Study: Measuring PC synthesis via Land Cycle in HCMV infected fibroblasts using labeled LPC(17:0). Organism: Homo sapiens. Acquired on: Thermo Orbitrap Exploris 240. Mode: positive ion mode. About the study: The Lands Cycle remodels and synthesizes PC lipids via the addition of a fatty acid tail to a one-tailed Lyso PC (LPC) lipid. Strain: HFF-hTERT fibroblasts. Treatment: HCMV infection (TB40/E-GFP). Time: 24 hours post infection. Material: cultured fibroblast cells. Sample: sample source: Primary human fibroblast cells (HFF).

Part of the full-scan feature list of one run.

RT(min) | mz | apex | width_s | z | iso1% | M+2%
5.21 | 637.427 | 6.5e4 | 8 | - | - | -
5.22 | 495.383 | 6.3e5 | 6 | 1 | 38 | 7
5.22 | 680.450 | 5.1e5 | 7 | 1 | 36 | -
5.22 | 257.248 | 2.3e5 | 7 | - | - | -
5.22 | 600.498 | 1.6e5 | 5 | 1 | 34 | -
5.22 | 397.273 | 1.4e5 | 7 | - | - | -
5.22 | 373.311 | 1.2e5 | 7 | - | - | -
5.22 | 642.515 | 1.2e5 | 4 | - | - | -
5.22 | 752.508 | 1.1e5 | 6 | 1 | 45 | -
5.22 | 432.405 | 1.1e5 | 7 | - | - | -
5.22 | 688.454 | 7.7e4 | 13 | 1 | 43 | -
5.22 | 285.221 | 7.0e4 | 6 | - | - | -
5.22 | 421.310 | 6.4e4 | 8 | - | - | -
5.22 | 417.336 | 6.3e4 | 8 | - | - | -
5.22 | 483.224 | 6.2e4 | 8 | - | - | -
5.23 | 550.387 | 4.6e5 | 8 | 1 | 36 | -
5.23 | 704.486 | 3.4e5 | 9 | 1 | 42 | 10
5.23 | 682.466 | 2.9e5 | 11 | 1 | 41 | 10
5.23 | 304.261 | 2.9e5 | 8 | 1 | 16 | -
5.23 | 521.360 | 8.5e4 | 4 | - | - | -
5.23 | 445.120 | 7.0e4 | 9 | - | - | -
5.25 | 347.316 | 6.2e4 | 8 | - | - | -
5.26 | 582.202 | 1.8e5 | 6 | 1 | 41 | 30
5.26 | 598.489 | 7.1e4 | 6 | 1 | 43 | -
5.28 | 429.089 | 9.0e4 | 18 | - | - | -
5.28 | 534.356 | 6.9e4 | 6 | - | - | -
5.29 | 343.169 | 2.0e5 | 10 | - | - | -
5.29 | 374.290 | 9.4e4 | 6 | - | - | -
5.29 | 438.394 | 8.7e4 | 6 | - | - | -
5.29 | 292.261 | 6.4e4 | 7 | - | - | -
5.30 | 706.466 | 2.9e5 | 7 | 1 | 32 | -
5.30 | 708.481 | 2.4e5 | 11 | 1 | 48 | -
5.30 | 554.462 | 6.7e4 | 5 | 1 | 52 | -
5.31 | 379.282 | 8.0e5 | 6 | 1 | 24 | -
5.31 | 303.289 | 1.1e5 | 6 | - | - | -
5.32 | 357.300 | 4.8e5 | 7 | 1 | 25 | -
5.32 | 339.289 | 2.8e5 | 7 | 1 | 29 | -
5.32 | 415.144 | 2.5e5 | 8 | - | - | -
5.32 | 405.278 | 7.1e4 | 6 | - | - | -
5.33 | 265.253 | 2.8e5 | 16 | 1 | 23 | -
